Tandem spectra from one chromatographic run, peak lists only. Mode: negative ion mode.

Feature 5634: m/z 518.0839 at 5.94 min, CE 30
{"mz_array": [349.0114, 348.0125, 347.0139, 463.1012, 116.9289, 506.5109], "intensity_array": [100, 40, 33, 28, 28, 20]}

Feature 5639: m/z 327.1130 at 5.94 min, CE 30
{"mz_array": [281.2872, 86.1801, 322.6853, 115.2643, 259.5127, 104.8423], "intensity_array": [100, 99, 88, 88, 84, 76]}

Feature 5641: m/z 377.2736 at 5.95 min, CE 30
{"mz_array": [59.0530, 93.3614, 69.0119, 104.4490, 199.0975], "intensity_array": [100, 91, 82, 82, 82]}

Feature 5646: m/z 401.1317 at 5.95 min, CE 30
{"mz_array": [269.0344, 270.0352, 251.0238, 287.0455], "intensity_array": [100, 7, 5, 3]}

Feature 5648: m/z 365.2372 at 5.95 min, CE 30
{"mz_array": [365.2377, 109.6807, 54.6761, 251.3207, 187.9563, 81.7685], "intensity_array": [100, 4, 4, 4, 4, 4]}

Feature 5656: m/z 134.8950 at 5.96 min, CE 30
{"mz_array": [134.8951, 134.8674, 134.0478, 134.9222, 134.9396, 134.9161], "intensity_array": [100, 7, 1, 1, 1, 1]}

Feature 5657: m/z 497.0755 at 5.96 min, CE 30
{"mz_array": [461.0984, 236.2801, 63.4079, 156.4644, 85.4440, 129.6775, 129.9493], "intensity_array": [100, 9, 9, 8, 8, 7, 7]}

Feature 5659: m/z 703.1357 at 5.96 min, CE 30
{"mz_array": [255.2344, 457.0690, 253.2198, 269.2497, 477.0717, 397.0483, 357.0361, 497.0765, 377.0439, 437.0597], "intensity_array": [100, 92, 91, 80, 70, 59, 58, 55, 50, 50]}

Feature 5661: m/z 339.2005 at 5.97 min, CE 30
{"mz_array": [339.2008, 338.2098, 339.3113, 339.1152, 339.0921], "intensity_array": [100, 9, 1, 1, 1]}

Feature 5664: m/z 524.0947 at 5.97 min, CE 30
{"mz_array": [61.9885, 391.2364, 152.9963, 392.2394, 116.9292, 429.0749, 351.1683], "intensity_array": [100, 40, 19, 15, 10, 4, 4]}

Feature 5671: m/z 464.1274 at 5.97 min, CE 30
{"mz_array": [61.9886, 405.2332], "intensity_array": [100, 3]}

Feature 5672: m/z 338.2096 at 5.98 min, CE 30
{"mz_array": [338.2098, 96.9601, 245.0813, 101.1195, 60.0318], "intensity_array": [100, 10, 2, 2, 2]}

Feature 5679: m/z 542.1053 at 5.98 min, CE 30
{"mz_array": [61.9886, 256.2376, 134.8948, 255.2345, 98.8534, 286.9716, 444.0198], "intensity_array": [100, 22, 9, 9, 7, 6, 6]}

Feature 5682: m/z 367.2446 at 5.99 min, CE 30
{"mz_array": [298.1230, 122.9061, 268.1490, 148.0583], "intensity_array": [100, 55, 52, 49]}

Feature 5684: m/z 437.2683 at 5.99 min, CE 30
{"mz_array": [255.2337, 269.0347, 270.0367, 256.2385, 116.9295, 401.1347, 152.9974, 180.8918, 150.1869, 224.2709], "intensity_array": [100, 63, 7, 5, 4, 4, 4, 4, 3, 2]}

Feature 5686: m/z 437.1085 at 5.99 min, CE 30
{"mz_array": [255.2337, 269.0347, 152.9969, 199.0388, 270.0349, 256.2379, 401.1325, 116.9286, 269.0716, 180.8910], "intensity_array": [100, 72, 6, 5, 4, 4, 3, 3, 3, 2]}

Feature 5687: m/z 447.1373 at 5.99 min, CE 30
{"mz_array": [269.0346, 270.0353, 401.1350], "intensity_array": [100, 8, 2]}

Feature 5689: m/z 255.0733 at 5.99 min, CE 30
{"mz_array": [172.7102, 158.4185, 108.5354, 101.4096, 51.4296], "intensity_array": [100, 93, 93, 93, 88]}

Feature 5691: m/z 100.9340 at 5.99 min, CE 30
{"mz_array": [100.9339, 73.0297, 59.0140], "intensity_array": [100, 2, 1]}

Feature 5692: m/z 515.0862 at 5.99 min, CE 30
{"mz_array": [347.0121, 461.0989, 348.0125, 469.2139, 462.1009, 112.9856], "intensity_array": [100, 21, 10, 4, 2, 2]}

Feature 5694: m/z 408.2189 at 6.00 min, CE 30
{"mz_array": [408.2213, 272.0928, 338.1163, 391.2362, 273.0775, 311.1556, 339.1227, 323.0942, 340.1337, 152.9959], "intensity_array": [100, 19, 16, 15, 14, 12, 11, 7, 4, 3]}

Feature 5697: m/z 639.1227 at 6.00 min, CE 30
{"mz_array": [115.0406, 433.0711, 413.0605, 393.0538, 255.2333, 116.9286, 373.0502, 470.2149, 91.9569], "intensity_array": [100, 49, 42, 38, 36, 35, 29, 26, 19]}

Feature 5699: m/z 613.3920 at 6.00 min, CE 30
{"mz_array": [613.3921, 409.2028, 381.2128, 477.2700, 410.2043, 273.0771, 390.9689, 575.1914, 294.8366, 83.9782], "intensity_array": [100, 39, 19, 10, 5, 5, 5, 3, 3, 3]}

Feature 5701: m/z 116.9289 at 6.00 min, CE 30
{"mz_array": [116.9290, 99.9262], "intensity_array": [100, 2]}

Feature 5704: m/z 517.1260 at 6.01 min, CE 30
{"mz_array": [347.0124, 349.0107, 348.0138, 461.1037, 463.0989, 462.1028, 350.0149, 269.3202, 169.9692, 154.0561], "intensity_array": [100, 37, 27, 16, 12, 5, 4, 4, 3, 3]}

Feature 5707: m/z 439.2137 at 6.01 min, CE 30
{"mz_array": [439.2175, 271.0629, 303.0887, 269.0338, 407.1897, 342.1507, 256.2384, 370.1455, 270.0367, 271.0321], "intensity_array": [100, 33, 29, 19, 13, 10, 8, 5, 5, 4]}

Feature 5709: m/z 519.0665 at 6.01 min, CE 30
{"mz_array": [349.0084, 348.0145, 347.0114, 116.9292, 368.7899, 77.9948, 419.6581, 169.1405, 389.4173], "intensity_array": [100, 49, 23, 20, 17, 16, 15, 15, 14]}

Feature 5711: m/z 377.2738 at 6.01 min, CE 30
{"mz_array": [106.8806, 372.1699, 202.1153, 73.9722], "intensity_array": [100, 96, 90, 84]}

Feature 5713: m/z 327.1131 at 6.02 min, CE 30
{"mz_array": [281.2874, 311.0311, 60.0675], "intensity_array": [100, 90, 47]}

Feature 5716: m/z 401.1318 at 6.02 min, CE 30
{"mz_array": [269.0345, 270.0353, 251.0242, 287.0451], "intensity_array": [100, 7, 5, 3]}

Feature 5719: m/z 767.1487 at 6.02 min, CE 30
{"mz_array": [541.0867, 303.2351, 521.0801, 283.2657, 503.0551, 599.0419, 501.0727, 381.0323, 277.2166, 421.0437], "intensity_array": [100, 71, 69, 61, 55, 43, 40, 25, 25, 23]}

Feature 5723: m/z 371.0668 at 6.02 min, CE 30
{"mz_array": [223.0289, 149.0099, 89.0431, 100.9340, 324.3389, 316.7606, 317.2160], "intensity_array": [100, 36, 20, 13, 10, 7, 6]}

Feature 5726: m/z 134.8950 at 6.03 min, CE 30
{"mz_array": [134.8951, 134.8676, 134.0478, 134.9221, 134.9397, 134.9164], "intensity_array": [100, 6, 1, 1, 1, 1]}

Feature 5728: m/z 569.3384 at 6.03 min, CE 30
{"mz_array": [391.2352, 392.2375, 283.2661, 267.9912, 494.4796, 81.0639, 61.9885], "intensity_array": [100, 11, 4, 3, 3, 3, 3]}

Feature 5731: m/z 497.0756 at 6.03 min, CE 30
{"mz_array": [461.0992, 462.0983, 255.2344, 274.8818, 100.9344, 347.0117, 461.0150, 94.9816, 479.1095, 61.9889], "intensity_array": [100, 11, 6, 5, 5, 4, 4, 3, 2, 2]}

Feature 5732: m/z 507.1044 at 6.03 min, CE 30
{"mz_array": [461.0995, 462.0982, 281.2510, 329.0009, 347.0093, 443.0843, 170.2107, 367.1610, 137.1201], "intensity_array": [100, 18, 5, 5, 4, 4, 3, 3, 3]}

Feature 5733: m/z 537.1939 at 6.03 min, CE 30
{"mz_array": [537.1940, 207.9237, 208.9323, 164.9051, 475.1561, 411.1854, 125.0016, 236.9276, 78.9594, 116.9290], "intensity_array": [100, 97, 88, 85, 40, 32, 30, 27, 25, 23]}

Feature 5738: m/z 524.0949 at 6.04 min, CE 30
{"mz_array": [61.9886, 391.2363, 152.9962, 392.2387, 116.9289, 437.2687, 295.2661, 390.9680, 493.9173, 191.1960], "intensity_array": [100, 43, 29, 16, 10, 8, 8, 7, 4, 3]}

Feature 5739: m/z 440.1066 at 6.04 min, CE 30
{"mz_array": [271.0622, 303.0886, 407.1885, 269.0353, 257.2408, 255.2339, 304.0934, 408.1909, 370.1422, 342.1492], "intensity_array": [100, 95, 39, 35, 29, 28, 28, 23, 23, 22]}

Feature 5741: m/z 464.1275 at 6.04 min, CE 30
{"mz_array": [61.9885, 405.2330], "intensity_array": [100, 4]}

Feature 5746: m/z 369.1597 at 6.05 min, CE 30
{"mz_array": [323.3330, 168.9894, 323.1536, 324.3331, 351.3289, 325.2201, 326.1538], "intensity_array": [100, 13, 6, 4, 4, 3, 2]}

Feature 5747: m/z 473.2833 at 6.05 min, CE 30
{"mz_array": [473.2840, 408.4207, 113.1498], "intensity_array": [100, 1, 1]}

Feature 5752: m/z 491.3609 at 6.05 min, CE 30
{"mz_array": [433.2647, 434.2644, 344.1982, 262.1582, 326.1903, 146.0617], "intensity_array": [100, 13, 6, 5, 5, 2]}

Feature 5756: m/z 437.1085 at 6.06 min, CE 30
{"mz_array": [255.2337, 269.0345, 181.0277, 256.2370], "intensity_array": [100, 11, 10, 4]}

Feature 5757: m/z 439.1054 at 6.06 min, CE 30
{"mz_array": [256.2373, 303.0887, 271.0619, 255.2336, 269.0344, 342.1475, 407.1896, 370.1451, 257.2408, 270.0373], "intensity_array": [100, 43, 43, 42, 37, 19, 15, 14, 13, 12]}

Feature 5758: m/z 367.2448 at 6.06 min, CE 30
{"mz_array": [298.1182, 114.9499, 155.8017, 348.3653], "intensity_array": [100, 55, 53, 52]}

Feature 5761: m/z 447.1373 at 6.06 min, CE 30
{"mz_array": [269.0346, 270.0354, 401.1340], "intensity_array": [100, 7, 4]}

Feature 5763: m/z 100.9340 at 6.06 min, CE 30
{"mz_array": [100.9339, 73.0298], "intensity_array": [100, 2]}

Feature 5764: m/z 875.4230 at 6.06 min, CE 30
{"mz_array": [473.2837, 474.2869, 152.9963], "intensity_array": [100, 10, 3]}

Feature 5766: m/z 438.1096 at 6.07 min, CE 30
{"mz_array": [255.2335, 256.2371, 269.0344, 181.0273, 270.0353, 241.2187, 271.0634, 152.9964, 199.0388, 303.0894], "intensity_array": [100, 19, 15, 12, 5, 4, 4, 3, 3, 3]}

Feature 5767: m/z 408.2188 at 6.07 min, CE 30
{"mz_array": [408.2207, 272.0945, 391.2338, 338.1176, 273.0765, 311.1526, 339.1206, 340.1333, 323.0930, 284.1425], "intensity_array": [100, 20, 18, 13, 13, 10, 8, 5, 4, 4]}

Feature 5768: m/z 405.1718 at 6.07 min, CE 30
{"mz_array": [405.1689, 336.1489, 321.0760, 390.1461, 321.1246, 271.0308, 322.0814, 228.1518, 217.8790], "intensity_array": [100, 93, 47, 23, 15, 6, 5, 3, 3]}

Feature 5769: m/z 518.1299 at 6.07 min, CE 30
{"mz_array": [348.0122, 363.1154, 418.6622, 506.7986], "intensity_array": [100, 62, 60, 56]}

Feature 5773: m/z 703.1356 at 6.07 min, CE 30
{"mz_array": [417.0547, 253.2175, 255.2334, 397.0488, 437.0597, 267.2339, 477.0754, 497.0835, 457.0705, 269.2471], "intensity_array": [100, 82, 82, 80, 78, 75, 74, 73, 66, 60]}

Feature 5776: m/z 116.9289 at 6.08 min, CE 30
{"mz_array": [116.9289, 99.9261], "intensity_array": [100, 2]}

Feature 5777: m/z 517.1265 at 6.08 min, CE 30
{"mz_array": [347.0107, 349.0114, 348.0146, 463.1012, 357.3076, 104.1181, 470.2145], "intensity_array": [100, 49, 37, 31, 18, 17, 17]}

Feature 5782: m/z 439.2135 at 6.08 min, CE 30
{"mz_array": [439.2160, 303.0884, 271.0630, 269.0347, 370.1445, 407.1899, 342.1504, 256.2379, 327.1250, 271.0326], "intensity_array": [100, 27, 25, 16, 9, 9, 8, 7, 4, 4]}

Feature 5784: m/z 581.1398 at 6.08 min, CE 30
{"mz_array": [547.5321, 71.8049, 147.8834, 66.1353], "intensity_array": [100, 94, 84, 80]}

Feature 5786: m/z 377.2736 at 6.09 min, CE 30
{"mz_array": [269.7086, 371.4312, 114.0629, 94.9353], "intensity_array": [100, 98, 98, 96]}

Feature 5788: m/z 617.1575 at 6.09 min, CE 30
{"mz_array": [78.5549, 89.6637, 77.9559, 188.8501, 224.8979], "intensity_array": [100, 100, 99, 98, 95]}

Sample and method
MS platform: Thermo Orbitrap Exploris 120
Sample: group: thermophile; material: sterilized milk culture; treatment: thermophilic isolate inoculated, 55 C for 48 hours; method: negative ion mode; strain: isolate CR2; chromatography: Reversed phase; ACQUITY UPLC HSS T3 (150 x 2.1mm,1.8um)
Data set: Community structure and metabolite profiles of psychrophiles and thermophiles in bovine raw milk from arid inland areas
Accession: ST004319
